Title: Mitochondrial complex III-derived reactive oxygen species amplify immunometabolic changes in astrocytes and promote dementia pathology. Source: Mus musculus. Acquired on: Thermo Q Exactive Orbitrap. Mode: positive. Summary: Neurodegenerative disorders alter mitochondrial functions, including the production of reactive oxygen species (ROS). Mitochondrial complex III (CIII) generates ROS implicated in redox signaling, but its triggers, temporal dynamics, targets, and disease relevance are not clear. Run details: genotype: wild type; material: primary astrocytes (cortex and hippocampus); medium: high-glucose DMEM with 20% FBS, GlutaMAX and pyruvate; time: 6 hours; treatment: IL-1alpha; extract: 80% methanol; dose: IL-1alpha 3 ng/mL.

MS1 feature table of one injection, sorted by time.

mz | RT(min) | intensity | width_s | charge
225.072 | 13.23 | 3.8e5 | 274 | -
589.991 | 13.23 | 3.5e5 | 15 | 1
631.019 | 13.23 | 2.7e5 | 15 | 1
589.008 | 13.23 | 2.3e5 | 13 | -
207.078 | 13.23 | 1.9e5 | 128 | -
551.953 | 13.23 | 1.7e5 | 18 | 1
608.003 | 13.23 | 1.3e5 | 11 | 1
366.096 | 13.23 | 1.1e5 | 15 | -
709.933 | 13.23 | 9.5e4 | 12 | -
291.118 | 13.23 | 8.7e4 | 11 | -
788.615 | 13.23 | 7.3e4 | 28 | 1
644.974 | 13.23 | 6.7e4 | 11 | -
810.598 | 13.23 | 6.3e4 | 29 | 1
645.957 | 13.23 | 4.5e4 | 12 | -
703.573 | 13.23 | 4.0e4 | 23 | -
607.019 | 13.23 | 3.5e4 | 8 | -
124.024 | 13.25 | 1.7e5 | 272 | -
668.975 | 13.25 | 9.2e4 | 16 | 1
224.087 | 13.25 | 6.8e4 | 106 | -
270.148 | 13.25 | 5.9e4 | 18 | -
229.227 | 13.25 | 4.8e4 | 365 | -
554.078 | 13.25 | 3.2e4 | 8 | -
734.568 | 13.27 | 1.2e5 | 32 | -
649.929 | 13.27 | 1.1e5 | 26 | -
348.070 | 13.27 | 9.2e4 | 16 | -
508.034 | 13.27 | 8.2e4 | 16 | -
470.143 | 13.27 | 7.1e4 | 23 | -
375.223 | 13.27 | 5.6e4 | 11 | -
97.028 | 13.27 | 5.5e4 | 7 | -
137.059 | 13.27 | 4.7e4 | 17 | -
398.068 | 13.27 | 4.5e4 | 11 | -
786.599 | 13.27 | 4.5e4 | 21 | -
828.422 | 13.27 | 4.2e4 | 10 | -
360.139 | 13.27 | 3.6e4 | 23 | -
933.973 | 13.27 | 3.1e4 | 12 | -
311.090 | 13.27 | 3.1e4 | 33 | -
194.084 | 13.29 | 3.8e5 | 57 | -
567.061 | 13.29 | 2.9e5 | 13 | 1
912.003 | 13.29 | 7.4e4 | 13 | 1
262.050 | 13.29 | 6.0e4 | 17 | -
790.000 | 13.29 | 4.6e4 | 9 | -
814.685 | 13.29 | 3.9e4 | 28 | -
538.082 | 13.29 | 3.7e4 | 13 | -
212.084 | 13.29 | 3.5e4 | 26 | -
768.031 | 13.29 | 3.2e4 | 11 | -
359.084 | 13.31 | 5.5e4 | 12 | -
731.604 | 13.31 | 5.1e4 | 29 | -
308.109 | 13.31 | 3.7e4 | 41 | -
136.021 | 13.31 | 3.3e4 | 213 | -
225.015 | 13.33 | 2.0e5 | 14 | -
155.118 | 13.33 | 4.1e4 | 113 | -
240.142 | 13.33 | 4.1e4 | 45 | -
151.061 | 13.33 | 4.0e4 | 324 | -
887.976 | 13.33 | 3.9e4 | 9 | -
278.063 | 13.35 | 3.0e5 | 15 | -
205.154 | 13.35 | 2.8e5 | 21 | 1
127.039 | 13.35 | 1.6e5 | 16 | -
207.005 | 13.35 | 6.3e4 | 12 | -
334.124 | 13.35 | 5.9e4 | 16 | -
284.052 | 13.35 | 4.6e4 | 12 | -
113.034 | 13.35 | 3.1e4 | 25 | -
302.063 | 13.35 | 3.1e4 | 9 | -
589.044 | 13.37 | 3.2e5 | 16 | 1
243.026 | 13.37 | 2.2e5 | 14 | -
309.165 | 13.37 | 1.0e5 | 21 | -
665.038 | 13.37 | 1.0e5 | 18 | -
813.682 | 13.37 | 5.8e4 | 26 | -
735.571 | 13.37 | 5.6e4 | 28 | -
195.088 | 13.37 | 5.4e4 | 90 | -
611.025 | 13.37 | 4.8e4 | 15 | -
809.009 | 13.37 | 3.8e4 | 12 | -
164.070 | 13.37 | 3.1e4 | 193 | -
784.984 | 13.39 | 3.9e4 | 15 | -
687.007 | 13.39 | 3.4e4 | 17 | -
283.018 | 13.41 | 1.2e5 | 24 | -
502.985 | 13.43 | 3.3e4 | 21 | -
744.081 | 13.45 | 3.1e5 | 15 | 1
176.139 | 13.45 | 7.2e4 | 45 | -
426.990 | 13.47 | 8.2e4 | 18 | -
358.875 | 13.51 | 8.2e4 | 18 | -
438.841 | 13.51 | 6.0e4 | 16 | -
118.082 | 13.51 | 5.2e4 | 17 | -
416.859 | 13.51 | 5.2e4 | 14 | -
357.933 | 13.53 | 3.2e5 | 25 | 1
380.857 | 13.53 | 9.2e4 | 16 | -
338.901 | 13.53 | 3.2e4 | 16 | -
248.076 | 13.56 | 3.8e5 | 33 | 1
414.883 | 13.56 | 3.7e5 | 21 | 1
336.893 | 13.56 | 8.4e4 | 19 | -
645.130 | 13.56 | 5.1e4 | 15 | -
456.840 | 13.56 | 4.8e4 | 22 | -
185.128 | 13.56 | 3.7e4 | 25 | -
126.091 | 13.56 | 3.1e4 | 198 | -
436.865 | 13.58 | 1.8e5 | 20 | 1
416.872 | 13.58 | 7.7e4 | 21 | -
177.050 | 13.60 | 2.3e5 | 13 | -
134.045 | 13.60 | 2.0e5 | 15 | -
458.847 | 13.60 | 7.1e4 | 18 | -
118.082 | 13.60 | 5.2e4 | 28 | -
176.037 | 13.62 | 2.6e5 | 14 | -
369.249 | 13.62 | 1.2e5 | 27 | -
627.200 | 13.62 | 9.1e4 | 15 | 1
199.032 | 13.62 | 6.4e4 | 11 | -
576.936 | 13.62 | 3.1e4 | 6 | -
295.996 | 13.64 | 1.0e5 | 16 | -
375.114 | 13.64 | 5.3e4 | 16 | -
402.977 | 13.64 | 3.2e4 | 11 | -
263.087 | 13.66 | 2.0e5 | 13 | -
426.006 | 13.68 | 4.2e4 | 16 | -
404.025 | 13.70 | 2.9e5 | 15 | 1
358.253 | 13.73 | 5.2e4 | 25 | -
319.113 | 13.73 | 4.0e4 | 14 | -
99.074 | 13.73 | 3.2e4 | 107 | -
307.584 | 13.75 | 9.1e4 | 14 | -
366.096 | 13.77 | 3.1e5 | 14 | 1
147.113 | 13.77 | 1.7e5 | 19 | -
298.187 | 13.77 | 1.6e5 | 18 | 1
340.080 | 13.77 | 1.0e5 | 13 | -
733.103 | 13.77 | 9.6e4 | 15 | 1
831.081 | 13.77 | 5.5e4 | 13 | 1
276.118 | 13.77 | 5.4e4 | 16 | -
324.085 | 13.77 | 5.2e4 | 15 | -
651.114 | 13.77 | 4.6e4 | 14 | -
323.078 | 13.77 | 4.1e4 | 16 | -
274.103 | 13.77 | 3.0e4 | 10 | -
249.071 | 13.79 | 9.5e4 | 13 | -
179.128 | 13.79 | 7.9e4 | 29 | -
588.073 | 13.79 | 7.1e4 | 16 | -
657.123 | 13.79 | 7.1e4 | 15 | -
306.075 | 13.79 | 5.6e4 | 15 | -
357.249 | 13.81 | 3.2e5 | 24 | -
233.059 | 13.81 | 3.6e4 | 18 | -
192.050 | 13.83 | 2.4e5 | 13 | -
304.024 | 13.83 | 7.2e4 | 13 | -
799.150 | 13.83 | 5.8e4 | 11 | 1
105.074 | 13.83 | 5.8e4 | 199 | -
821.128 | 13.83 | 5.3e4 | 13 | -
311.090 | 13.83 | 3.2e4 | 15 | -
228.026 | 13.85 | 1.1e5 | 14 | -
182.021 | 13.85 | 4.5e4 | 14 | -
248.142 | 13.85 | 4.3e4 | 24 | -
344.943 | 13.85 | 4.0e4 | 19 | -
204.027 | 13.87 | 2.0e5 | 14 | -
140.995 | 13.87 | 9.5e4 | 14 | -
372.992 | 13.87 | 6.8e4 | 13 | -
394.974 | 13.87 | 6.7e4 | 14 | -
310.017 | 13.87 | 3.5e4 | 15 | -
404.923 | 13.89 | 1.7e5 | 19 | 1
347.972 | 13.89 | 8.5e4 | 18 | -
524.882 | 13.89 | 7.2e4 | 19 | -
492.939 | 13.89 | 4.6e4 | 13 | -
416.956 | 13.91 | 7.6e4 | 13 | -
426.905 | 13.91 | 6.9e4 | 18 | -
556.137 | 13.91 | 6.0e4 | 14 | -
502.900 | 13.91 | 5.9e4 | 20 | -
326.933 | 13.91 | 5.3e4 | 22 | -
291.022 | 13.91 | 5.1e4 | 15 | -
271.990 | 13.91 | 3.8e4 | 17 | -
264.977 | 13.91 | 3.7e4 | 18 | -
546.863 | 13.91 | 3.0e4 | 16 | -
230.964 | 13.94 | 1.8e5 | 22 | -
328.940 | 13.94 | 1.0e5 | 20 | -
366.925 | 13.94 | 4.4e4 | 22 | -
350.922 | 13.94 | 3.6e4 | 18 | -
504.887 | 13.94 | 3.3e4 | 19 | -
295.093 | 13.96 | 4.6e4 | 15 | -
348.915 | 13.96 | 3.2e4 | 18 | -
442.146 | 13.98 | 2.5e5 | 15 | 1
118.082 | 13.98 | 4.7e4 | 15 | -
305.097 | 14.00 | 2.0e5 | 14 | 1
238.038 | 14.00 | 1.8e5 | 13 | -
330.072 | 14.00 | 8.7e4 | 58 | -
464.128 | 14.00 | 5.8e4 | 14 | -
327.079 | 14.02 | 8.8e4 | 14 | -
590.089 | 14.07 | 8.5e4 | 14 | -
218.150 | 14.07 | 7.2e4 | 20 | -
360.883 | 14.07 | 3.6e4 | 21 | -
234.077 | 14.09 | 8.9e4 | 54 | -
477.879 | 14.09 | 3.9e4 | 22 | -
259.956 | 14.11 | 3.5e4 | 28 | -
240.924 | 14.13 | 1.1e5 | 25 | -
164.930 | 14.13 | 4.8e4 | 23 | -
300.891 | 14.13 | 4.7e4 | 23 | -
372.045 | 14.15 | 1.7e5 | 13 | -
379.915 | 14.15 | 1.6e5 | 26 | 1
262.906 | 14.15 | 1.3e5 | 23 | -
183.974 | 14.15 | 1.2e5 | 25 | -
380.857 | 14.15 | 9.9e4 | 20 | -
460.835 | 14.15 | 3.3e4 | 25 | -
142.948 | 14.17 | 3.8e5 | 25 | -
377.000 | 14.17 | 2.2e5 | 12 | 1
263.087 | 14.17 | 1.6e5 | 13 | -
243.983 | 14.17 | 8.4e4 | 25 | -
458.847 | 14.17 | 8.3e4 | 21 | -
322.965 | 14.17 | 7.4e4 | 26 | -
158.922 | 14.17 | 4.5e4 | 25 | -
245.076 | 14.17 | 3.5e4 | 16 | -
412.894 | 14.17 | 3.3e4 | 49 | -
399.889 | 14.17 | 3.2e4 | 21 | -
401.897 | 14.17 | 3.1e4 | 26 | -
281.938 | 14.20 | 3.1e4 | 22 | -
291.082 | 14.22 | 1.0e5 | 16 | -
118.082 | 14.22 | 4.3e4 | 27 | -
191.139 | 14.24 | 9.5e4 | 17 | -
313.063 | 14.24 | 8.1e4 | 13 | -
506.871 | 14.28 | 3.2e4 | 6 | -
249.071 | 14.30 | 3.1e5 | 13 | 1
271.053 | 14.30 | 5.2e4 | 10 | -
212.953 | 14.33 | 1.1e5 | 13 | -
329.962 | 14.33 | 4.5e4 | 14 | -
386.912 | 14.35 | 7.2e4 | 13 | -
772.902 | 14.37 | 6.8e4 | 11 | -
310.920 | 14.37 | 4.6e4 | 15 | -
104.107 | 14.39 | 2.8e5 | 6 | -
342.139 | 14.39 | 2.3e5 | 4 | -
171.076 | 14.39 | 2.0e5 | 9 | -
190.971 | 14.39 | 1.9e5 | 14 | -
702.897 | 14.39 | 1.6e5 | 19 | 1
180.086 | 14.39 | 1.5e5 | 6 | -
444.031 | 14.39 | 1.4e5 | 20 | 1
126.022 | 14.39 | 1.3e5 | 6 | -
182.081 | 14.39 | 1.0e5 | 8 | -
150.058 | 14.39 | 8.3e4 | 9 | -
541.981 | 14.39 | 7.8e4 | 18 | -
674.924 | 14.39 | 7.4e4 | 11 | 1
126.066 | 14.39 | 6.5e4 | 302 | -
118.082 | 14.39 | 5.2e4 | 18 | -
262.050 | 14.39 | 4.3e4 | 34 | -
231.998 | 14.39 | 4.3e4 | 15 | -
181.014 | 14.39 | 4.3e4 | 38 | -
249.108 | 14.39 | 3.6e4 | 5 | -
173.092 | 14.39 | 3.3e4 | 14 | -
150.979 | 14.39 | 3.2e4 | 13 | -
564.997 | 14.41 | 1.8e5 | 16 | -
246.966 | 14.41 | 3.8e4 | 16 | -
746.852 | 14.41 | 3.2e4 | 22 | -
540.998 | 14.41 | 3.1e4 | 14 | -
168.989 | 14.43 | 4.0e5 | 13 | -
604.920 | 14.43 | 2.8e5 | 18 | 1
239.139 | 14.43 | 2.4e5 | 329 | -
524.955 | 14.43 | 2.1e5 | 16 | 1
210.016 | 14.43 | 1.5e5 | 13 | -
186.016 | 14.43 | 1.1e5 | 14 | -
626.903 | 14.43 | 1.1e5 | 20 | 1
192.005 | 14.43 | 7.9e4 | 13 | -
794.885 | 14.43 | 3.7e4 | 10 | -
102.066 | 14.43 | 3.5e4 | 213 | -
506.959 | 14.47 | 2.4e5 | 30 | -
244.023 | 14.47 | 1.7e5 | 16 | 1
621.940 | 14.47 | 1.5e5 | 14 | 1
719.915 | 14.47 | 1.2e5 | 13 | 1
724.877 | 14.47 | 8.1e4 | 23 | -
528.942 | 14.47 | 5.5e4 | 24 | -
278.909 | 14.47 | 5.0e4 | 25 | -
990.913 | 14.47 | 4.0e4 | 14 | -
256.927 | 14.47 | 3.9e4 | 16 | -
569.953 | 14.47 | 3.8e4 | 20 | -
566.000 | 14.47 | 3.8e4 | 16 | -
243.026 | 14.47 | 3.5e4 | 36 | -
528.923 | 14.47 | 3.0e4 | 16 | -
137.983 | 14.49 | 1.1e5 | 11 | -
133.028 | 14.49 | 9.7e4 | 11 | -
374.940 | 14.49 | 9.1e4 | 14 | -
431.890 | 14.49 | 6.6e4 | 13 | -
436.845 | 14.49 | 5.0e4 | 14 | -
248.021 | 14.49 | 4.0e4 | 9 | -
448.907 | 14.49 | 3.6e4 | 8 | -
183.965 | 14.51 | 1.5e5 | 19 | -
252.976 | 14.51 | 6.1e4 | 10 | -
257.932 | 14.51 | 4.8e4 | 13 | -
379.895 | 14.51 | 4.1e4 | 11 | -
202.997 | 14.51 | 4.0e4 | 15 | -
179.009 | 14.51 | 3.5e4 | 10 | -
617.064 | 14.51 | 3.1e4 | 11 | -
300.973 | 14.54 | 1.0e5 | 22 | -
142.938 | 14.56 | 2.2e5 | 20 | -
357.923 | 14.56 | 1.2e5 | 22 | -
262.887 | 14.56 | 9.2e4 | 15 | -
207.081 | 14.56 | 6.3e4 | 19 | -
253.046 | 14.56 | 3.7e4 | 11 | -
414.872 | 14.58 | 6.0e4 | 22 | -
155.079 | 14.62 | 5.3e4 | 17 | -
379.906 | 14.62 | 4.1e4 | 25 | -
436.856 | 14.62 | 3.1e4 | 9 | -
546.987 | 14.64 | 3.6e5 | 15 | 1
603.937 | 14.64 | 2.9e5 | 15 | 1
522.987 | 14.64 | 2.3e5 | 17 | 1
625.919 | 14.64 | 7.3e4 | 17 | -
714.642 | 14.64 | 3.3e4 | 9 | -
565.980 | 14.64 | 3.3e4 | 17 | -
725.879 | 14.64 | 3.2e4 | 32 | -
701.913 | 14.66 | 1.3e5 | 15 | -
507.960 | 14.66 | 9.8e4 | 18 | -
527.940 | 14.66 | 8.7e4 | 15 | -
117.074 | 14.66 | 6.5e4 | 29 | -
115.086 | 14.68 | 3.2e5 | 31 | -
723.892 | 14.68 | 6.6e4 | 20 | -
779.518 | 14.68 | 4.8e4 | 74 | -
365.049 | 14.71 | 9.1e4 | 15 | -
104.107 | 14.73 | 3.4e5 | 5 | -
342.139 | 14.73 | 2.1e5 | 5 | -
180.086 | 14.73 | 1.5e5 | 5 | -
310.008 | 14.75 | 5.2e4 | 20 | -
697.987 | 14.75 | 4.2e4 | 13 | -
251.160 | 14.77 | 1.1e5 | 23 | -
189.134 | 14.77 | 7.2e4 | 20 | -
264.053 | 14.77 | 6.0e4 | 18 | -
210.060 | 14.77 | 3.0e4 | 18 | -
354.006 | 14.79 | 2.6e5 | 18 | -
375.988 | 14.79 | 6.2e4 | 19 | -
274.040 | 14.79 | 5.7e4 | 17 | -
135.055 | 14.79 | 4.7e4 | 324 | -
530.917 | 14.79 | 3.3e4 | 22 | -
407.030 | 14.81 | 4.2e4 | 11 | -
505.007 | 14.81 | 3.5e4 | 11 | -
230.990 | 14.81 | 3.4e4 | 11 | -
256.042 | 14.81 | 3.1e4 | 11 | -
342.139 | 14.83 | 3.3e5 | 5 | -
275.024 | 14.83 | 2.7e5 | 17 | 1
180.086 | 14.83 | 2.1e5 | 5 | -
126.022 | 14.83 | 1.9e5 | 5 | -
256.030 | 14.83 | 1.4e5 | 17 | -
182.081 | 14.83 | 1.3e5 | 6 | -
309.128 | 14.83 | 1.2e5 | 6 | -
195.036 | 14.83 | 1.2e5 | 15 | -
156.113 | 14.83 | 1.1e5 | 5 | -
120.102 | 14.83 | 8.4e4 | 195 | -
143.081 | 14.83 | 7.0e4 | 48 | -
127.050 | 14.83 | 6.8e4 | 22 | -
268.103 | 14.83 | 6.3e4 | 11 | -
155.081 | 14.83 | 5.9e4 | 24 | -
140.082 | 14.83 | 5.7e4 | 13 | -
117.102 | 14.83 | 5.6e4 | 183 | -
204.123 | 14.83 | 5.5e4 | 19 | -
118.082 | 14.83 | 5.3e4 | 43 | -
170.092 | 14.83 | 5.0e4 | 37 | -
133.105 | 14.83 | 3.5e4 | 50 | -
128.082 | 14.83 | 3.1e4 | 49 | -
236.998 | 14.85 | 1.5e5 | 21 | -
322.992 | 14.85 | 5.2e4 | 33 | -
508.934 | 14.85 | 4.2e4 | 17 | -
357.933 | 14.88 | 1.7e5 | 52 | -
247.093 | 14.88 | 1.7e5 | 131 | -
410.957 | 14.88 | 1.5e5 | 18 | 1
414.883 | 14.88 | 1.3e5 | 48 | -
432.939 | 14.88 | 1.2e5 | 19 | -
297.006 | 14.88 | 1.0e5 | 18 | -
222.055 | 14.88 | 4.9e4 | 39 | -
355.008 | 14.88 | 4.7e4 | 19 | -
334.961 | 14.88 | 3.7e4 | 23 | -
138.091 | 14.88 | 3.6e4 | 309 | -
356.003 | 14.88 | 3.5e4 | 20 | -
454.920 | 14.88 | 3.2e4 | 18 | -
312.980 | 14.88 | 3.1e4 | 19 | -
456.839 | 14.90 | 3.2e4 | 37 | -
181.028 | 14.96 | 1.1e5 | 28 | -
161.121 | 14.96 | 6.5e4 | 12 | -
161.134 | 14.96 | 6.5e4 | 15 | -
163.107 | 14.98 | 4.9e4 | 26 | -
714.976 | 15.00 | 3.1e4 | 21 | -
243.118 | 15.03 | 3.3e4 | 21 | -
439.882 | 15.03 | 3.1e4 | 36 | -
714.893 | 15.05 | 5.2e4 | 23 | -
281.074 | 15.05 | 4.7e4 | 18 | -
261.120 | 15.07 | 3.2e4 | 59 | -
183.110 | 15.09 | 2.9e5 | 21 | -
300.983 | 15.09 | 2.1e5 | 57 | -
340.062 | 15.09 | 1.2e5 | 36 | -
162.125 | 15.09 | 8.6e4 | 21 | -
436.866 | 15.09 | 7.7e4 | 44 | -
300.891 | 15.09 | 5.2e4 | 44 | -
266.966 | 15.09 | 4.7e4 | 59 | -
306.075 | 15.09 | 4.4e4 | 31 | -
218.149 | 15.09 | 4.1e4 | 17 | -
281.938 | 15.09 | 3.7e4 | 40 | -
322.915 | 15.11 | 3.1e4 | 46 | -
379.915 | 15.15 | 1.2e5 | 48 | -
779.609 | 15.15 | 6.7e4 | 21 | -
220.925 | 15.15 | 4.1e4 | 40 | -
264.028 | 15.15 | 3.4e4 | 59 | -
132.077 | 15.18 | 3.4e5 | 5 | -
114.066 | 15.18 | 2.3e5 | 6 | -
258.110 | 15.18 | 2.0e5 | 6 | -
434.984 | 15.18 | 1.7e5 | 18 | -
240.924 | 15.18 | 8.6e4 | 45 | -
164.930 | 15.18 | 8.1e4 | 46 | -
714.808 | 15.18 | 5.5e4 | 33 | -
779.700 | 15.18 | 5.0e4 | 33 | -
180.086 | 15.18 | 3.6e4 | 19 | -
142.948 | 15.20 | 4.1e5 | 49 | -
714.641 | 15.20 | 6.6e4 | 16 | -
458.847 | 15.20 | 6.2e4 | 39 | -
446.083 | 15.20 | 5.6e4 | 13 | -
401.897 | 15.20 | 3.4e4 | 48 | -
424.101 | 15.22 | 2.7e5 | 16 | 1
322.965 | 15.22 | 8.2e4 | 40 | -
452.011 | 15.22 | 5.9e4 | 17 | -
412.894 | 15.22 | 4.3e4 | 44 | -
857.368 | 15.22 | 3.2e4 | 22 | -
355.944 | 15.22 | 3.2e4 | 41 | -
